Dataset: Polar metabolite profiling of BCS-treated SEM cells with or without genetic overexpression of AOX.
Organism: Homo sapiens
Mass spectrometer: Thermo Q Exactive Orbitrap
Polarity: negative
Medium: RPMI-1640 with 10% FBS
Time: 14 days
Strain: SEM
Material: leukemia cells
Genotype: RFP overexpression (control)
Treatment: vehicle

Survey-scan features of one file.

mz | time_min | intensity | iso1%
325.185 | 9.35 | 2.3e5 | 11
563.987 | 9.37 | 6.6e4 | 45
175.039 | 9.38 | 1.4e6 | -
175.048 | 9.38 | 6.7e5 | -
73.029 | 9.38 | 5.9e5 | -
391.068 | 9.38 | 2.1e5 | -
358.996 | 9.40 | 8.7e4 | -
359.090 | 9.40 | 8.5e4 | -
536.077 | 9.40 | 5.5e4 | -
128.007 | 9.40 | 2.9e5 | -
542.064 | 9.42 | 6.0e4 | -
112.012 | 9.43 | 3.1e5 | -
333.068 | 9.43 | 2.3e5 | -
362.051 | 9.43 | 1.6e5 | -
529.085 | 9.43 | 1.5e5 | 14
346.042 | 9.43 | 1.5e5 | -
233.030 | 9.43 | 1.2e5 | -
229.976 | 9.44 | 1.2e6 | 15
543.060 | 9.44 | 1.6e5 | -
359.079 | 9.44 | 7.5e4 | -
573.031 | 9.45 | 9.9e5 | 21
182.009 | 9.45 | 9.7e5 | -
277.056 | 9.45 | 6.0e5 | -
254.991 | 9.45 | 6.0e5 | -
188.056 | 9.45 | 5.7e5 | -
175.091 | 9.45 | 3.7e5 | -
197.007 | 9.45 | 3.6e5 | -
323.062 | 9.45 | 3.3e5 | -
321.047 | 9.45 | 2.1e5 | -
169.016 | 9.45 | 1.7e5 | -
381.026 | 9.45 | 1.6e5 | -
339.959 | 9.45 | 1.4e5 | -
436.024 | 9.45 | 1.2e5 | -
335.079 | 9.45 | 1.2e5 | -
595.010 | 9.45 | 1.1e5 | -
273.092 | 9.45 | 1.1e5 | -
534.078 | 9.45 | 9.7e4 | -
278.998 | 9.47 | 1.8e5 | -
396.999 | 9.47 | 7.3e5 | 21
390.036 | 9.47 | 6.5e5 | -
392.052 | 9.47 | 6.4e5 | -
170.009 | 9.47 | 5.5e5 | -
201.021 | 9.47 | 5.0e5 | -
218.031 | 9.47 | 4.3e5 | -
361.022 | 9.47 | 3.0e5 | -
139.023 | 9.47 | 2.4e5 | -
237.124 | 9.47 | 1.7e5 | -
419.010 | 9.47 | 1.4e5 | -
247.046 | 9.47 | 1.4e5 | -
262.018 | 9.47 | 1.3e5 | -
345.059 | 9.47 | 1.2e5 | -
407.045 | 9.47 | 1.2e5 | -
461.075 | 9.47 | 1.1e5 | -
261.073 | 9.47 | 9.4e4 | -
466.987 | 9.47 | 9.1e4 | -
438.023 | 9.47 | 8.7e4 | -
315.012 | 9.47 | 8.2e4 | -
349.059 | 9.47 | 7.7e4 | -
295.885 | 9.47 | 7.2e4 | -
337.012 | 9.47 | 7.1e4 | -
507.080 | 9.47 | 6.1e4 | -
274.056 | 9.47 | 5.7e4 | -
408.060 | 9.49 | 2.5e5 | -
682.132 | 9.49 | 9.7e4 | 25
306.985 | 9.50 | 1.3e6 | -
119.035 | 9.50 | 7.0e5 | -
309.019 | 9.50 | 6.8e5 | 21
570.998 | 9.50 | 6.5e5 | -
145.051 | 9.50 | 3.8e5 | -
293.176 | 9.50 | 2.9e5 | -
127.999 | 9.50 | 2.8e5 | -
88.004 | 9.50 | 2.8e5 | -
185.987 | 9.50 | 2.7e5 | -
171.066 | 9.50 | 2.5e5 | -
374.054 | 9.50 | 2.4e5 | -
389.034 | 9.50 | 2.2e5 | -
187.098 | 9.50 | 2.0e5 | -
327.033 | 9.50 | 2.0e5 | 18
137.024 | 9.50 | 1.9e5 | -
185.155 | 9.50 | 1.9e5 | -
185.118 | 9.50 | 1.9e5 | -
426.937 | 9.50 | 1.8e5 | -
291.160 | 9.50 | 1.6e5 | -
185.112 | 9.50 | 1.5e5 | -
173.119 | 9.50 | 1.5e5 | -
265.020 | 9.50 | 1.4e5 | -
353.009 | 9.50 | 1.4e5 | -
135.045 | 9.50 | 1.4e5 | -
199.134 | 9.50 | 1.3e5 | -
350.976 | 9.50 | 1.2e5 | -
96.009 | 9.50 | 8.6e4 | -
121.029 | 9.52 | 9.3e5 | -
75.009 | 9.52 | 8.6e5 | -
213.982 | 9.52 | 5.6e5 | -
122.025 | 9.52 | 2.4e5 | -
360.026 | 9.52 | 1.2e5 | -
589.026 | 9.52 | 6.5e4 | 26
425.039 | 9.52 | 6.4e4 | -
223.134 | 9.52 | 6.1e4 | -
399.078 | 9.52 | 5.6e4 | -
112.988 | 9.55 | 1.3e6 | -
143.108 | 9.55 | 9.6e5 | -
104.035 | 9.55 | 5.0e5 | -
74.025 | 9.55 | 4.1e5 | -
76.970 | 9.55 | 2.9e5 | -
185.082 | 9.55 | 1.7e5 | -
178.992 | 9.55 | 1.5e5 | -
158.127 | 9.55 | 1.4e5 | -
116.983 | 9.55 | 1.1e5 | -
111.020 | 9.55 | 9.8e4 | -
145.998 | 9.55 | 8.6e4 | -
149.034 | 9.55 | 8.4e4 | -
233.030 | 9.55 | 6.6e4 | -
246.023 | 9.55 | 6.4e4 | -
228.205 | 9.55 | 6.4e4 | -
423.039 | 9.55 | 5.6e4 | -
685.137 | 9.55 | 5.5e4 | -
426.057 | 9.55 | 5.4e4 | -
349.059 | 9.57 | 7.8e4 | -
305.051 | 9.57 | 3.7e5 | -
136.040 | 9.57 | 2.7e5 | -
349.042 | 9.57 | 2.6e5 | -
390.080 | 9.57 | 1.9e5 | -
98.967 | 9.57 | 1.5e5 | -
392.064 | 9.57 | 1.5e5 | -
353.054 | 9.57 | 1.5e5 | -
344.048 | 9.57 | 8.8e4 | -
77.028 | 9.57 | 8.6e4 | -
453.015 | 9.57 | 8.5e4 | -
330.980 | 9.57 | 8.4e4 | -
122.033 | 9.57 | 7.9e4 | -
123.015 | 9.57 | 7.9e4 | -
241.145 | 9.57 | 7.8e4 | -
337.041 | 9.57 | 7.3e4 | -
275.092 | 9.57 | 7.0e4 | -
265.020 | 9.57 | 7.0e4 | -
412.063 | 9.57 | 6.5e4 | -
428.058 | 9.57 | 6.2e4 | -
366.042 | 9.57 | 6.0e4 | -
330.065 | 9.57 | 5.8e4 | -
402.048 | 9.57 | 5.8e4 | -
338.073 | 9.57 | 5.7e4 | -
407.027 | 9.59 | 1.3e5 | -
471.026 | 9.59 | 8.4e4 | -
315.081 | 9.60 | 7.8e5 | 16
344.061 | 9.60 | 3.9e5 | 14
535.026 | 9.60 | 2.6e5 | 23
339.057 | 9.60 | 2.2e5 | 17
409.008 | 9.60 | 2.0e5 | 16
331.047 | 9.60 | 1.6e5 | -
366.068 | 9.60 | 1.5e5 | -
241.217 | 9.60 | 1.4e5 | 27
276.072 | 9.60 | 1.4e5 | -
390.049 | 9.60 | 1.2e5 | -
347.043 | 9.60 | 1.2e5 | -
380.047 | 9.60 | 1.2e5 | -
166.015 | 9.60 | 1.1e5 | -
372.039 | 9.60 | 9.9e4 | -
189.004 | 9.60 | 9.3e4 | -
425.003 | 9.60 | 9.2e4 | -
409.099 | 9.60 | 8.9e4 | -
93.001 | 9.60 | 8.7e4 | -
172.062 | 9.60 | 8.6e4 | -
228.997 | 9.60 | 8.6e4 | -
206.031 | 9.60 | 8.2e4 | -
349.019 | 9.60 | 8.0e4 | -
405.029 | 9.60 | 7.5e4 | -
389.052 | 9.60 | 6.7e4 | -
232.082 | 9.62 | 1.3e5 | -
390.998 | 9.62 | 1.2e5 | -
319.048 | 9.62 | 1.1e5 | -
102.056 | 9.62 | 1.4e6 | 4
168.028 | 9.62 | 7.1e5 | -
147.043 | 9.62 | 2.7e5 | -
534.122 | 9.62 | 1.5e5 | 25
320.063 | 9.62 | 1.5e5 | -
197.995 | 9.62 | 1.4e5 | -
126.020 | 9.62 | 1.0e5 | -
337.063 | 9.62 | 9.2e4 | -
294.083 | 9.62 | 9.0e4 | -
202.003 | 9.62 | 8.1e4 | -
164.035 | 9.62 | 7.3e4 | -
383.085 | 9.62 | 6.8e4 | -
131.023 | 9.62 | 6.3e4 | -
239.140 | 9.62 | 5.7e4 | -
109.041 | 9.62 | 5.7e4 | -
331.054 | 9.64 | 8.1e4 | -
227.202 | 9.65 | 3.1e5 | -
277.144 | 9.65 | 1.5e5 | -
124.023 | 9.65 | 1.3e5 | -
161.036 | 9.65 | 1.2e5 | -
129.030 | 9.65 | 1.0e5 | -
143.035 | 9.65 | 1.0e5 | -
116.080 | 9.65 | 7.8e4 | -
100.040 | 9.65 | 6.8e4 | -
267.072 | 9.67 | 6.4e4 | -
165.019 | 9.67 | 4.2e5 | -
129.092 | 9.67 | 3.4e5 | -
98.025 | 9.67 | 1.6e5 | -
197.977 | 9.67 | 1.4e5 | -
146.092 | 9.67 | 1.2e5 | -
185.969 | 9.67 | 9.5e4 | -
358.091 | 9.67 | 8.0e4 | -
197.913 | 9.67 | 7.1e4 | -
139.004 | 9.67 | 6.4e4 | -
184.002 | 9.67 | 6.2e4 | -
278.060 | 9.67 | 6.2e4 | -
397.115 | 9.67 | 5.5e4 | -
149.024 | 9.67 | 5.4e4 | -
232.946 | 9.69 | 6.0e4 | -
329.112 | 9.70 | 4.3e5 | -
205.160 | 9.70 | 1.3e5 | -
137.036 | 9.70 | 1.1e5 | -
163.062 | 9.70 | 1.1e5 | -
116.035 | 9.70 | 1.1e5 | -
261.073 | 9.70 | 1.1e5 | -
123.009 | 9.70 | 1.0e5 | -
133.087 | 9.70 | 9.1e4 | -
131.071 | 9.70 | 9.0e4 | -
163.073 | 9.70 | 7.7e4 | -
155.071 | 9.70 | 7.6e4 | -
163.113 | 9.70 | 7.1e4 | -
688.214 | 9.70 | 6.4e4 | -
351.094 | 9.72 | 6.8e4 | -
695.249 | 9.72 | 5.5e4 | -
435.078 | 9.72 | 7.1e5 | 21
130.051 | 9.72 | 6.3e5 | -
154.028 | 9.72 | 3.7e5 | -
157.087 | 9.72 | 2.7e5 | -
350.073 | 9.72 | 2.3e5 | -
156.030 | 9.72 | 1.0e5 | -
186.953 | 9.72 | 8.3e4 | -
733.186 | 9.72 | 8.2e4 | -
99.045 | 9.72 | 7.9e4 | -
112.040 | 9.72 | 7.2e4 | -
205.035 | 9.72 | 6.9e4 | -
148.994 | 9.72 | 6.3e4 | -
168.043 | 9.75 | 1.1e6 | -
78.959 | 9.75 | 7.6e5 | -
280.036 | 9.75 | 3.3e5 | 8
242.080 | 9.75 | 3.1e5 | 10
218.035 | 9.75 | 2.5e5 | -
114.020 | 9.75 | 1.9e5 | -
88.040 | 9.75 | 1.6e5 | -
95.962 | 9.75 | 1.6e5 | -
226.049 | 9.75 | 9.2e4 | -
177.040 | 9.75 | 8.7e4 | -
427.125 | 9.75 | 8.7e4 | -
220.033 | 9.75 | 7.8e4 | -
123.993 | 9.75 | 6.5e4 | -
337.094 | 9.75 | 5.5e4 | -
112.988 | 9.77 | 1.1e6 | 4
122.985 | 9.77 | 4.7e5 | -
152.012 | 9.77 | 3.3e5 | -
134.047 | 9.77 | 2.9e5 | -
548.190 | 9.77 | 1.3e5 | 8
183.103 | 9.77 | 1.1e5 | -
173.082 | 9.77 | 1.0e5 | -
131.083 | 9.77 | 1.0e5 | -
184.038 | 9.77 | 7.8e4 | -
172.958 | 9.77 | 7.3e4 | -
365.125 | 9.77 | 7.0e4 | -
102.028 | 9.77 | 6.4e4 | -
312.086 | 9.77 | 6.1e4 | -
224.028 | 9.77 | 5.5e4 | -
71.014 | 9.80 | 3.0e5 | -
136.040 | 9.80 | 2.4e5 | -
245.062 | 9.80 | 2.0e5 | -
228.064 | 9.80 | 1.8e5 | -
169.087 | 9.80 | 1.5e5 | -
199.098 | 9.80 | 1.3e5 | -
100.986 | 9.80 | 6.8e4 | -
303.045 | 9.80 | 6.5e4 | -
167.035 | 9.80 | 6.4e4 | -
343.091 | 9.80 | 5.7e4 | -
115.076 | 9.82 | 8.8e5 | -
374.086 | 9.82 | 1.9e5 | -
229.959 | 9.82 | 9.3e4 | -
392.096 | 9.82 | 8.5e4 | -
213.150 | 9.82 | 7.6e4 | -
128.007 | 9.82 | 6.6e4 | -
155.108 | 9.82 | 6.3e4 | -
300.049 | 9.84 | 1.7e5 | -
112.988 | 9.85 | 7.7e5 | -
686.125 | 9.85 | 6.4e5 | 26
261.149 | 9.85 | 1.2e5 | -
173.045 | 9.85 | 7.3e4 | -
689.129 | 9.87 | 1.5e5 | 42
129.056 | 9.87 | 2.7e5 | -
197.978 | 9.87 | 1.9e5 | -
198.986 | 9.87 | 1.5e5 | -
108.004 | 9.87 | 1.5e5 | -
146.025 | 9.87 | 1.2e5 | -
153.990 | 9.87 | 9.0e4 | -
198.060 | 9.87 | 7.7e4 | -
138.015 | 9.87 | 7.5e4 | -
90.971 | 9.87 | 7.3e4 | -
111.045 | 9.87 | 7.1e4 | -
334.126 | 9.87 | 6.7e4 | -
507.061 | 9.89 | 6.4e5 | -
260.992 | 9.89 | 4.4e5 | -
347.039 | 9.89 | 3.0e5 | -
275.013 | 9.89 | 1.5e5 | -
307.065 | 9.90 | 1.3e6 | 8
138.986 | 9.90 | 1.2e6 | -
359.043 | 9.90 | 1.0e6 | -
155.993 | 9.90 | 7.6e5 | -
175.031 | 9.90 | 6.8e5 | -
374.041 | 9.90 | 5.5e5 | -
392.053 | 9.90 | 4.2e5 | -
71.014 | 9.90 | 3.8e5 | -
174.965 | 9.90 | 3.3e5 | -
350.976 | 9.90 | 3.2e5 | -
122.991 | 9.90 | 2.8e5 | -
550.117 | 9.90 | 1.8e5 | -
362.993 | 9.90 | 1.8e5 | -
197.978 | 9.90 | 1.7e5 | -
235.170 | 9.90 | 1.6e5 | 16
201.021 | 9.90 | 1.6e5 | -
473.081 | 9.90 | 1.5e5 | -
191.010 | 9.90 | 1.3e5 | -
197.057 | 9.90 | 1.2e5 | -
278.998 | 9.90 | 1.1e5 | -
321.000 | 9.90 | 9.6e4 | -
138.002 | 9.90 | 8.7e4 | -
361.022 | 9.90 | 8.1e4 | -
157.014 | 9.90 | 7.9e4 | -
253.002 | 9.90 | 7.2e4 | -
100.987 | 9.90 | 5.7e4 | -
333.019 | 9.90 | 5.7e4 | -
295.886 | 9.90 | 5.6e4 | -
135.986 | 9.90 | 5.6e4 | -
154.048 | 9.90 | 5.5e4 | -
226.083 | 9.92 | 6.9e4 | -
115.040 | 9.92 | 3.9e5 | -
508.054 | 9.92 | 3.2e5 | 19
251.024 | 9.92 | 2.1e5 | 33
489.075 | 9.92 | 7.3e4 | -
431.031 | 9.92 | 5.8e4 | -
372.067 | 9.92 | 5.7e4 | -
354.073 | 9.92 | 5.6e4 | -
525.036 | 9.94 | 2.6e5 | 27
675.073 | 9.94 | 1.5e5 | -
163.062 | 9.95 | 1.5e5 | -
154.015 | 9.95 | 1.4e5 | -
164.035 | 9.95 | 7.6e4 | -
717.066 | 9.95 | 7.2e4 | -
319.040 | 9.95 | 6.0e4 | -
382.080 | 9.95 | 5.9e4 | -
225.150 | 9.95 | 5.7e4 | -
364.991 | 9.97 | 1.3e6 | -
374.041 | 9.97 | 5.3e5 | -
347.040 | 9.97 | 3.2e5 | -
568.130 | 9.97 | 8.3e4 | -
431.077 | 9.97 | 2.5e5 | -
193.035 | 9.97 | 1.3e5 | -
250.145 | 9.97 | 7.6e4 | -
220.147 | 9.97 | 7.0e4 | -
412.064 | 9.97 | 6.1e4 | -
363.034 | 9.99 | 6.4e5 | 11
381.045 | 9.99 | 3.4e5 | -
475.066 | 10.00 | 1.5e5 | 31
213.002 | 10.00 | 9.0e4 | -
299.044 | 10.00 | 8.3e4 | -
189.052 | 10.00 | 7.0e4 | -
142.051 | 10.00 | 6.5e4 | -
152.981 | 10.02 | 2.4e5 | -
147.023 | 10.02 | 1.3e5 | -
175.018 | 10.02 | 1.1e5 | -
146.983 | 10.02 | 8.2e4 | -
441.068 | 10.02 | 5.7e4 | -
339.057 | 10.04 | 1.6e5 | -
71.014 | 10.05 | 5.5e5 | -
149.034 | 10.05 | 2.5e5 | -
584.124 | 10.05 | 2.3e5 | 16
566.114 | 10.05 | 1.8e5 | 24
393.037 | 10.05 | 1.5e5 | -
190.950 | 10.05 | 8.6e4 | -
200.174 | 10.05 | 8.3e4 | -
602.135 | 10.05 | 8.1e4 | -
430.062 | 10.05 | 6.9e4 | -
172.142 | 10.05 | 6.4e4 | -
145.123 | 10.05 | 6.2e4 | -
153.092 | 10.05 | 6.1e4 | -
128.980 | 10.05 | 6.0e4 | -
299.038 | 10.05 | 6.0e4 | -
402.061 | 10.07 | 5.9e5 | -
425.003 | 10.07 | 5.0e5 | -
164.056 | 10.07 | 4.7e5 | -
384.050 | 10.07 | 4.5e5 | -
502.980 | 10.07 | 2.0e5 | -
208.046 | 10.07 | 1.1e5 | -
96.009 | 10.07 | 7.2e4 | -
177.004 | 10.07 | 6.8e4 | -
235.027 | 10.07 | 6.3e4 | -
118.998 | 10.07 | 5.5e4 | -
599.020 | 10.09 | 6.4e4 | 22
112.988 | 10.10 | 8.0e5 | -
423.039 | 10.10 | 4.3e5 | -
441.049 | 10.10 | 3.4e5 | -
